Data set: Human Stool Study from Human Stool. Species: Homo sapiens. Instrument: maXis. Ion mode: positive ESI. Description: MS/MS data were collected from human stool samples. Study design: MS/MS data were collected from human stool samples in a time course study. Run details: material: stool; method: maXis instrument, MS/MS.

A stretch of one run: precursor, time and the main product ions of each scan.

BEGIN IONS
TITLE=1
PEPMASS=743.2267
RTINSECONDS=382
133.092 100
177.119 70
124.087 46
102.072 42
146.100 32
144.083 27
155.105 23
166.097 15
221.147 14
188.111 11
168.114 10
131.075 9
178.124 9
175.104 8
117.096 8
210.123 8
174.079 8
134.095 7
END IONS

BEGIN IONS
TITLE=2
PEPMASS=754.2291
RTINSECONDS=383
133.092 100
177.120 68
124.086 42
102.073 40
146.099 30
155.105 23
221.147 19
166.097 18
144.083 16
168.114 13
188.110 10
175.102 9
117.097 9
134.095 9
190.125 9
178.122 7
199.132 7
131.075 7
END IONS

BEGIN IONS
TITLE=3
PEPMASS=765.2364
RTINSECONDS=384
133.091 100
177.119 96
102.072 57
124.085 49
146.100 31
155.104 27
221.145 19
144.084 18
166.096 16
175.102 15
168.112 11
210.125 10
134.095 10
117.096 9
188.109 8
131.073 8
232.136 8
178.122 7
END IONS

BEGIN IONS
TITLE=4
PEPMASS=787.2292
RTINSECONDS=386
133.088 100
177.113 51
124.083 50
146.095 38
102.069 37
144.079 21
221.140 16
166.092 15
155.101 15
199.129 11
175.098 10
131.070 10
188.106 10
168.109 9
210.119 8
134.090 7
113.062 7
190.124 5
END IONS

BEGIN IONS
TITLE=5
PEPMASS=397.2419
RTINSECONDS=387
351.175 100
269.074 95
353.115 94
169.107 82
218.116 81
197.064 75
267.098 73
211.063 72
205.048 71
356.924 71
366.153 71
155.074 69
228.052 69
355.000 68
284.107 66
278.201 65
295.172 65
345.233 65
END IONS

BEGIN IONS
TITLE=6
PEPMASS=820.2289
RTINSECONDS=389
133.084 100
177.110 77
102.067 60
124.079 49
146.091 47
155.097 33
144.077 20
221.134 19
188.098 17
168.106 17
131.068 15
166.087 14
199.119 13
134.088 10
117.089 10
254.136 9
210.113 9
190.118 8
END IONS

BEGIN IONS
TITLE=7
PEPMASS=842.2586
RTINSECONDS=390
133.087 100
177.113 70
146.095 39
124.082 39
102.069 34
221.138 24
155.099 21
166.091 15
131.070 14
144.077 13
168.107 11
199.127 10
188.103 10
117.093 10
134.090 10
232.132 9
113.062 9
201.112 8
END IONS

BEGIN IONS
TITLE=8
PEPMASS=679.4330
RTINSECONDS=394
133.090 100
177.118 81
102.072 47
124.085 43
144.082 38
146.098 36
166.095 34
221.142 24
188.108 22
210.123 13
265.170 13
232.134 12
437.251 12
525.313 11
233.075 11
113.065 11
168.111 11
155.105 11
END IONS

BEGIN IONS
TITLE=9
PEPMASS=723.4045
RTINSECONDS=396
133.080 100
177.104 82
102.064 51
124.076 36
144.070 33
146.087 30
221.127 26
155.092 24
166.082 22
168.099 14
188.094 13
232.122 13
137.056 13
178.109 13
210.109 12
190.111 10
254.131 10
159.096 9
END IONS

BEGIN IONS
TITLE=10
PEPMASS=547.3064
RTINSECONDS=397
133.080 100
177.104 59
102.064 45
124.075 41
146.087 23
144.071 17
155.092 14
166.082 12
134.083 10
221.127 10
174.064 10
188.094 9
137.057 9
168.098 9
138.026 8
393.192 8
152.053 7
139.043 7
END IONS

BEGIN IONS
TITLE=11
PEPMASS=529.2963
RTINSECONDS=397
133.081 100
177.104 73
124.076 63
102.064 58
175.087 22
146.087 21
144.070 21
221.129 15
166.082 13
131.059 13
152.054 10
174.066 10
115.072 9
147.030 9
168.098 9
196.077 9
349.160 9
139.046 8
END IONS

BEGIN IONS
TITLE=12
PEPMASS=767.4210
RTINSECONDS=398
133.079 100
177.102 69
124.074 45
146.085 42
144.070 36
102.063 35
166.081 19
155.090 19
221.125 18
210.104 17
168.097 13
188.093 13
131.061 11
178.104 11
134.082 10
175.084 9
199.115 9
232.115 9
END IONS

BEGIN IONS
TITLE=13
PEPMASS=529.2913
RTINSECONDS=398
133.079 100
102.062 62
177.103 52
124.074 42
196.074 37
146.084 31
144.069 25
152.050 24
393.191 20
349.165 19
481.233 17
375.175 17
166.080 15
168.099 15
178.109 15
131.058 14
189.029 14
233.058 13
END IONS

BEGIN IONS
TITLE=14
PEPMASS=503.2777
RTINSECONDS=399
133.080 100
102.063 70
177.102 70
124.075 61
144.070 57
174.064 50
146.085 47
166.081 42
152.051 41
196.076 40
233.059 28
188.088 28
221.126 25
240.099 25
168.095 24
131.053 23
137.054 20
218.089 20
END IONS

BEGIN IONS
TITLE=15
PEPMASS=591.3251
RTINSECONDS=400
133.079 100
177.102 67
102.062 54
144.069 48
124.074 42
146.086 40
166.081 33
221.127 23
188.092 20
174.063 18
232.117 17
160.039 17
277.078 17
196.073 17
155.091 14
134.082 14
145.007 14
210.103 14
END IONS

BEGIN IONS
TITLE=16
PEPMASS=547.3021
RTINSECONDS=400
133.079 100
124.074 53
102.063 52
177.103 47
146.086 27
166.080 14
155.090 13
196.077 12
144.068 11
175.084 9
178.103 9
277.076 9
188.091 9
221.125 8
152.051 8
233.059 8
168.097 7
139.045 7
END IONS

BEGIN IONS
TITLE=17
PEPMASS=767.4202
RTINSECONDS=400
133.079 100
177.102 87
102.062 57
166.081 35
124.074 28
144.069 25
146.087 21
188.092 21
221.123 17
232.112 17
210.102 17
175.083 16
155.090 14
235.781 11
196.075 11
113.055 10
168.099 10
265.143 10
END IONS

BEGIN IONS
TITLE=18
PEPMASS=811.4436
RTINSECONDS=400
133.079 100
177.102 71
144.070 45
146.086 40
188.093 34
166.081 30
102.063 27
221.126 26
124.075 23
210.104 21
155.090 20
168.096 19
117.084 18
254.129 15
265.148 13
113.053 13
199.112 12
190.108 12
END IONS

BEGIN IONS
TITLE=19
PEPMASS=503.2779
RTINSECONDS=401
133.079 100
102.062 50
177.102 37
124.074 33
152.051 30
221.120 27
174.061 24
146.085 23
196.074 21
349.162 20
134.082 18
155.091 18
139.046 16
137.056 15
393.189 15
251.065 14
168.100 13
262.113 13
END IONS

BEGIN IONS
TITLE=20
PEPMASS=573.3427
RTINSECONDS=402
133.085 100
102.068 65
124.080 51
177.110 50
146.093 22
144.077 19
166.088 12
131.067 12
221.136 11
168.106 11
155.100 10
134.089 9
152.056 8
174.073 8
188.104 7
232.129 7
111.072 6
218.098 6
END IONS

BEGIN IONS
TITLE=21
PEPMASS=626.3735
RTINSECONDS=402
177.111 100
133.085 92
144.076 50
124.080 47
146.094 45
102.068 41
166.089 32
221.135 32
168.104 19
137.061 19
155.099 18
134.091 18
188.102 17
624.034 16
196.084 16
613.331 16
160.042 15
262.123 15
END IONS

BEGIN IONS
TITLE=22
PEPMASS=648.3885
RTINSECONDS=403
133.086 100
177.112 61
102.068 48
146.094 41
124.080 36
144.076 30
188.103 20
166.091 17
221.138 13
155.101 12
168.106 10
190.118 10
134.089 10
175.097 8
393.205 8
210.116 7
284.140 7
243.123 7
END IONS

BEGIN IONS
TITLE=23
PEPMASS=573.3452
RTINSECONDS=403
133.086 100
102.068 59
124.080 57
177.112 55
144.077 29
146.094 24
166.088 22
174.073 19
168.106 14
155.099 14
175.092 14
233.069 14
131.072 13
525.285 13
221.139 13
188.103 12
437.230 11
190.121 11
END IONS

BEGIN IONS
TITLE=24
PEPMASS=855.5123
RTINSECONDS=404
133.087 100
177.111 74
188.106 54
144.076 34
166.090 29
124.081 29
254.141 28
146.093 27
159.101 20
102.068 19
375.195 19
155.099 17
573.314 17
155.071 15
234.125 15
199.128 14
221.139 14
232.128 14
END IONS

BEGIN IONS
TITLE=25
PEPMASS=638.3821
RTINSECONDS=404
177.112 100
144.076 61
133.087 59
124.082 44
188.103 37
102.069 34
166.090 28
146.093 25
210.116 22
221.137 18
168.106 18
232.127 14
251.078 13
233.071 13
613.343 13
134.093 12
138.033 12
155.099 11
END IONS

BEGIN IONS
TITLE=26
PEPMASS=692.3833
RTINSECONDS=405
133.081 100
177.104 64
102.065 49
124.076 38
144.071 34
166.082 28
221.125 20
155.092 16
188.093 16
146.087 16
175.087 14
131.065 11
265.152 10
232.119 10
235.778 9
134.083 9
178.106 9
595.301 8
END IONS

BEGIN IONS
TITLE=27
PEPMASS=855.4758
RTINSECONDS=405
166.082 100
177.103 92
133.080 85
144.070 78
124.077 47
115.071 44
102.061 38
155.094 35
199.115 32
159.089 31
146.085 29
188.092 29
309.168 29
221.129 27
168.102 26
175.086 26
143.062 25
232.118 25
END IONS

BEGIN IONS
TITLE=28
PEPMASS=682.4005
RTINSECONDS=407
133.085 100
177.110 48
144.076 41
146.092 27
102.068 26
124.079 26
168.105 22
155.096 21
232.128 19
391.110 17
190.117 16
131.070 14
134.092 13
177.056 12
164.104 12
175.093 11
233.067 11
193.116 11
END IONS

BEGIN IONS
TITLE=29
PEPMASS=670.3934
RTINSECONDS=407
133.085 100
177.110 53
124.078 46
102.067 42
144.074 38
168.104 28
188.097 28
210.111 26
146.093 26
254.137 25
221.135 23
166.086 21
232.130 21
155.096 21
525.288 21
177.057 18
157.081 16
262.126 15
END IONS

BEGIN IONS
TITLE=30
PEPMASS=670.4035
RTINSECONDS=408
133.087 100
177.113 60
124.082 31
146.092 30
166.093 29
144.077 26
102.069 22
221.141 21
155.097 18
188.105 18
254.142 16
210.112 16
161.085 15
232.131 14
131.066 12
199.117 12
137.064 11
196.083 11
END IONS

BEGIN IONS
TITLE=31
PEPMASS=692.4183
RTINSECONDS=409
133.087 100
177.113 83
144.076 57
124.083 44
155.099 42
188.102 34
146.097 33
177.059 29
221.137 26
102.071 25
221.119 24
166.085 21
193.108 20
147.090 20
276.159 19
159.105 18
233.067 15
275.171 15
END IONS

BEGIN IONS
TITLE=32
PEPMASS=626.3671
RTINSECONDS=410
133.085 100
177.110 81
102.066 79
623.021 67
146.092 42
144.076 39
166.088 33
168.103 28
624.024 28
124.078 28
131.062 28
134.085 20
271.138 17
221.136 17
277.092 16
569.310 16
451.908 16
433.213 16
END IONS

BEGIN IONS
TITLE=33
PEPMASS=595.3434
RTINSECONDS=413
133.086 100
102.068 83
177.110 78
470.262 45
303.167 35
180.101 27
124.084 26
595.342 25
345.178 24
137.064 23
131.062 23
138.030 21
425.249 20
569.308 20
210.107 17
437.231 17
422.262 16
393.202 16
END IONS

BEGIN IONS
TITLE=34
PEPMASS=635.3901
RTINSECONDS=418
133.087 100
177.114 97
188.106 39
146.096 35
144.078 33
299.140 31
221.137 31
102.067 30
166.091 27
149.084 26
124.082 26
180.104 25
493.067 24
175.094 24
131.070 23
179.124 21
265.142 18
365.239 17
END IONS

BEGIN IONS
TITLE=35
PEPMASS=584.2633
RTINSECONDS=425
297.126 100
584.265 25
298.129 21
299.140 14
279.115 5
285.128 4
269.129 4
102.068 3
271.108 3
523.240 3
565.245 3
177.114 3
253.136 3
210.114 2
124.084 2
133.087 2
450.211 2
300.143 2
END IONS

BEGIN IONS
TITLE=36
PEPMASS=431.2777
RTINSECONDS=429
431.272 100
175.113 22
371.219 22
168.098 22
201.160 20
124.091 16
159.123 15
215.178 15
310.121 15
413.258 15
123.078 15
260.782 15
207.040 14
188.785 14
359.049 14
108.092 14
262.145 14
387.161 14
END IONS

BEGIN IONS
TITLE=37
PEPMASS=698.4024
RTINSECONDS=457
413.264 100
308.127 41
414.270 32
309.122 14
146.096 13
177.111 12
166.086 11
221.142 11
302.104 11
434.286 11
124.082 10
695.322 10
410.267 10
465.238 9
696.395 9
287.177 9
358.672 9
132.090 9
END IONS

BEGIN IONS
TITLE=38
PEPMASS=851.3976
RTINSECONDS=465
437.191 100
438.201 27
439.208 13
437.277 9
120.081 7
229.931 6
491.280 6
694.839 6
457.325 5
459.184 5
373.221 5
119.088 5
199.097 5
591.340 5
136.136 5
575.262 5
129.103 5
278.128 5
END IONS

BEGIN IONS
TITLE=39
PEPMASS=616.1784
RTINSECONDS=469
616.179 100
557.164 37
558.162 17
119.086 15
301.152 14
133.088 12
415.271 11
333.203 11
224.107 11
308.122 10
614.191 10
329.206 10
472.228 9
286.148 9
221.142 9
124.079 9
555.161 9
75.005 8
END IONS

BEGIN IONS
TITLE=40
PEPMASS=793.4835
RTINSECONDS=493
437.193 100
438.195 34
379.279 28
380.287 9
439.206 7
437.275 5
435.190 5
376.250 4
438.096 3
155.070 3
143.048 3
441.190 3
133.094 3
131.087 3
175.068 3
188.116 3
402.174 3
471.152 3
END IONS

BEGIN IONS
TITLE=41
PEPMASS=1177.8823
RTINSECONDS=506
357.279 100
358.279 25
375.288 19
785.590 10
376.295 5
339.269 5
155.068 4
786.592 4
359.286 3
215.178 3
767.587 3
175.145 3
787.592 3
393.301 2
768.593 2
783.484 2
END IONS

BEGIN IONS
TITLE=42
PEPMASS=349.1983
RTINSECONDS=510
349.198 100
145.099 14
147.115 14
149.064 13
156.000 13
103.053 12
289.133 12
144.086 12
219.179 12
164.081 12
247.871 12
311.188 12
123.047 12
177.052 12
278.148 12
109.096 11
277.075 11
95.053 11
END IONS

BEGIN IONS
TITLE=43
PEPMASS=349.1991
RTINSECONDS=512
349.197 100
123.043 19
202.034 9
172.107 9
254.157 9
109.101 8
117.070 8
161.132 8
191.080 8
247.124 8
163.115 8
107.053 8
131.084 8
180.098 8
318.177 8
97.067 7
140.077 7
290.156 7
END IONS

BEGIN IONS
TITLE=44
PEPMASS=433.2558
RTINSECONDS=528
433.253 100
119.088 74
431.246 46
161.132 39
355.219 38
123.114 36
357.281 36
199.092 34
321.255 34
375.260 34
194.081 33
323.268 33
207.143 32
145.064 30
329.197 30
394.146 29
149.136 29
421.054 29
END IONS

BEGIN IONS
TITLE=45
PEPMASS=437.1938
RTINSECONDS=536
437.190 100
299.262 30
303.122 23
160.100 21
435.268 18
142.086 18
121.102 18
151.076 15
166.094 15
155.008 12
205.199 12
409.153 12
259.175 11
258.089 11
142.025 10
359.257 10
165.092 10
259.022 10
END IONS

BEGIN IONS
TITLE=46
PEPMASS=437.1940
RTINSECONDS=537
437.191 100
435.265 21
160.090 17
155.009 14
165.089 14
303.130 13
151.076 12
247.080 11
192.186 11
244.133 10
109.063 10
199.147 10
121.071 10
352.250 10
159.117 10
169.027 9
420.389 9
136.088 9
END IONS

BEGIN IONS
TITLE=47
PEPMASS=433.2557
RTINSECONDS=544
433.256 100
331.224 19
165.087 15
373.233 14
159.123 13
147.121 10
161.131 9
249.147 9
355.230 9
374.244 9
135.080 8
221.058 8
333.142 8
215.182 8
158.090 7
402.748 7
123.057 7
431.243 7
END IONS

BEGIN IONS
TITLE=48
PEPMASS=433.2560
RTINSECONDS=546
433.254 100
165.092 18
374.237 12
397.309 12
373.235 12
415.325 10
146.985 8
161.136 8
355.277 8
165.127 7
253.195 7
267.174 7
273.217 7
135.155 7
355.219 7
99.000 7
187.041 7
330.203 7
END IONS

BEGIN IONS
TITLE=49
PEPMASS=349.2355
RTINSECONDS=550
349.233 100
331.310 21
149.107 16
119.081 13
347.220 13
98.975 12
173.129 11
154.951 10
220.054 9
297.111 9
109.102 9
184.110 8
189.019 8
110.022 8
135.083 8
188.964 8
237.118 8
145.013 8
END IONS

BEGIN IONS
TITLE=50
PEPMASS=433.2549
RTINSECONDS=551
433.257 100
295.190 13
149.096 12
431.251 12
176.113 11
431.220 10
373.243 10
135.116 10
276.053 10
269.183 10
143.862 10
293.137 9
197.065 9
331.223 9
280.061 9
306.233 9
165.114 9
183.106 8
END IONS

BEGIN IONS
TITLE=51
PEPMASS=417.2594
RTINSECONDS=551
417.261 100
315.228 45
119.087 20
159.120 15
107.050 15
184.074 15
297.033 12
247.189 12
135.122 12
105.076 11
146.042 11
294.251 11
135.076 11
225.103 10
259.126 10
309.347 10
275.050 10
133.993 10
END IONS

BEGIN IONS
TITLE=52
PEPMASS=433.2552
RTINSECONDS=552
433.254 100
189.161 28
375.254 27
331.223 22
356.226 21
249.159 20
111.115 19
157.094 19
263.201 17
373.232 16
148.035 15
163.074 15
109.064 15
273.161 14
179.144 13
268.142 13
136.931 13
149.140 13
END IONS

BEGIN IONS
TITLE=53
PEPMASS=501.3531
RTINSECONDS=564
501.353 100
499.369 18
445.272 16
178.087 11
165.050 8
348.190 8
155.008 8
167.068 8
410.270 8
328.139 8
149.139 7
198.100 7
224.083 7
107.046 7
184.077 7
499.439 7
175.044 7
335.249 7
END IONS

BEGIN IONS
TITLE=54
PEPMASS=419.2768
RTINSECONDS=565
419.278 100
359.250 17
399.328 16
135.119 14
417.329 13
170.002 12
264.243 12
313.208 12
303.217 12
315.227 12
91.057 11
360.187 11
360.252 11
329.252 11
417.260 11
325.211 10
139.032 10
166.053 10
END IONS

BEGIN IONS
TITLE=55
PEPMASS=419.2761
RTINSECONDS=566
419.275 100
359.251 18
417.266 17
151.082 13
287.144 10
199.086 10
147.115 9
181.089 9
234.087 9
319.050 9
176.084 9
203.911 8
197.028 8
110.070 8
284.261 8
295.155 8
143.114 8
253.103 8
END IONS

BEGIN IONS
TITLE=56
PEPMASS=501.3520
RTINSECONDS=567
501.357 100
499.369 16
499.329 15
441.281 13
224.094 12
293.201 10
135.081 9
155.016 9
105.073 9
138.136 9
145.097 9
356.124 9
459.253 9
270.127 8
284.097 8
187.145 8
115.055 8
117.091 8
END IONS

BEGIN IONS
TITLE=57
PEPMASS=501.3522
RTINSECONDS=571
501.354 100
327.181 7
499.370 6
335.255 5
313.232 4
287.076 4
121.107 4
263.049 4
498.489 4
484.395 4
369.110 4
438.076 3
159.118 3
258.977 3
357.220 3
286.211 3
147.077 3
120.087 3
END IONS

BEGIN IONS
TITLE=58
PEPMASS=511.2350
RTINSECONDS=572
511.232 100
184.071 16
452.218 15
453.228 11
165.091 9
129.105 8
338.282 8
337.203 8
475.257 6
78.999 6
337.271 6
345.192 6
166.099 6
451.213 6
104.113 6
231.134 6
439.758 6
471.284 6
END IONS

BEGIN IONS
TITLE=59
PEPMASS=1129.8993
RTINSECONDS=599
359.295 100
360.297 27
341.283 17
323.272 6
149.132 5
177.163 4
342.288 4
195.137 4
361.300 4
223.169 4
209.153 4
163.148 3
249.184 3
263.200 3
169.122 3
191.179 3
135.117 3
237.186 3
END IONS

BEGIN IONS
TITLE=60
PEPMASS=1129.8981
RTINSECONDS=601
359.294 100
360.297 26
341.283 16
361.300 5
195.137 5
169.122 5
323.273 4
263.198 4
149.133 4
277.215 4
237.183 4
223.169 4
342.285 3
245.226 3
209.153 3
249.186 3
163.149 3
177.163 3
END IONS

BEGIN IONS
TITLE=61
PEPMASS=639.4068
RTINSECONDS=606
639.407 100
363.214 30
307.227 9
319.222 8
341.210 6
357.188 6
327.218 5
399.269 5
345.249 5
311.260 5
360.183 5
328.230 4
301.135 4
308.225 4
359.215 4
361.237 4
372.141 4
275.155 4
END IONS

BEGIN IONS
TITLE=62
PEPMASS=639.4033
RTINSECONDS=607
639.407 100
363.213 42
319.222 15
343.224 14
301.141 10
345.234 10
213.103 9
355.190 8
341.206 7
307.231 7
308.224 7
540.158 6
352.250 6
212.063 6
361.270 6
577.271 6
364.212 6
311.069 5
END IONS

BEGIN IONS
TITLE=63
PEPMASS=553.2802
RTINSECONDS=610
553.278 100
551.355 51
453.263 6
509.251 6
525.290 6
437.254 4
359.303 3
526.282 3
535.265 3
199.093 3
481.257 3
512.266 3
415.207 3
465.222 3
482.259 3
551.275 3
507.266 3
435.224 3
END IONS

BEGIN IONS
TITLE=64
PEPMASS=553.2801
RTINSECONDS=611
553.280 100
551.353 39
509.255 12
525.279 7
465.225 5
409.238 4
510.260 4
479.248 4
133.085 4
454.265 3
195.138 3
451.220 3
109.103 3
467.253 3
371.230 3
538.264 3
177.116 3
130.085 3
END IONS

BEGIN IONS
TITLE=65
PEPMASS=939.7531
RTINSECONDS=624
639.488 100
640.490 43
357.231 40
339.221 23
375.241 15
641.492 11
358.234 8
340.224 5
376.246 3
END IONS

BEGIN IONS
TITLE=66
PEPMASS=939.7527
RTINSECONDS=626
639.488 100
357.232 42
640.491 39
339.220 20
375.242 14
641.492 9
358.234 8
340.225 4
376.246 2
END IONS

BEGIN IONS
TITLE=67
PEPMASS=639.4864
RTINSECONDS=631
357.230 100
339.221 88
337.271 55
375.242 38
323.253 37
321.213 27
358.234 20
639.489 19
343.220 17
376.248 13
340.222 12
341.211 12
324.253 11
322.212 11
247.237 7
637.382 6
637.453 6
343.285 6
END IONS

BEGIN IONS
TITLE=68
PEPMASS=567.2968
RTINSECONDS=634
567.296 100
537.246 4
508.280 4
479.239 4
538.256 3
247.241 3
480.244 3
335.158 3
565.352 3
323.255 2
565.246 2
222.165 2
436.240 2
135.123 2
565.395 2
400.151 2
539.223 2
288.116 2
END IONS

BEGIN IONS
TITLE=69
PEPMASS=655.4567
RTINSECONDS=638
355.190 100
371.188 82
337.181 74
321.238 60
336.176 50
373.189 41
354.188 33
359.257 29
339.180 29
356.193 26
353.181 25
271.084 25
299.115 24
215.058 20
372.193 18
338.185 18
352.258 17
357.192 16
END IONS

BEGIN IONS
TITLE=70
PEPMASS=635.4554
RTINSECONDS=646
355.214 100
321.240 94
337.208 65
635.455 33
373.226 32
299.257 28
356.215 26
335.253 19
141.125 16
322.247 12
338.211 12
263.232 12
374.225 11
253.250 9
337.267 9
281.248 9
133.101 8
161.130 8
END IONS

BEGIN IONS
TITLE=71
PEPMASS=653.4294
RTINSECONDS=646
371.188 100
373.189 67
353.176 50
271.084 32
375.184 30
355.177 28
372.192 27
215.057 26
653.427 22
391.198 18
374.190 18
370.189 17
354.182 14
299.113 14
273.079 12
352.174 12
321.239 12
651.425 12
END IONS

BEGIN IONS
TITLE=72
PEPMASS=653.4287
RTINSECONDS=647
371.187 100
373.189 58
355.178 28
372.191 28
215.057 27
353.177 27
271.083 26
375.184 22
653.430 19
352.172 16
370.189 15
374.188 14
273.078 14
299.115 13
651.427 13
357.177 12
321.242 12
391.196 11
END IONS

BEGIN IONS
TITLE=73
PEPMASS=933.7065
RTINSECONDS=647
635.456 100
636.460 35
355.216 22
637.459 11
337.205 10
373.226 10
356.219 4
638.465 2
END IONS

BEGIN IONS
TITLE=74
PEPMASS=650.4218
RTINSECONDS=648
371.188 100
353.177 41
372.190 30
373.187 29
352.170 27
321.240 19
355.177 17
215.057 15
354.179 14
370.190 13
271.083 11
369.190 11
350.156 9
257.068 8
284.092 7
650.421 7
334.160 7
647.424 7
END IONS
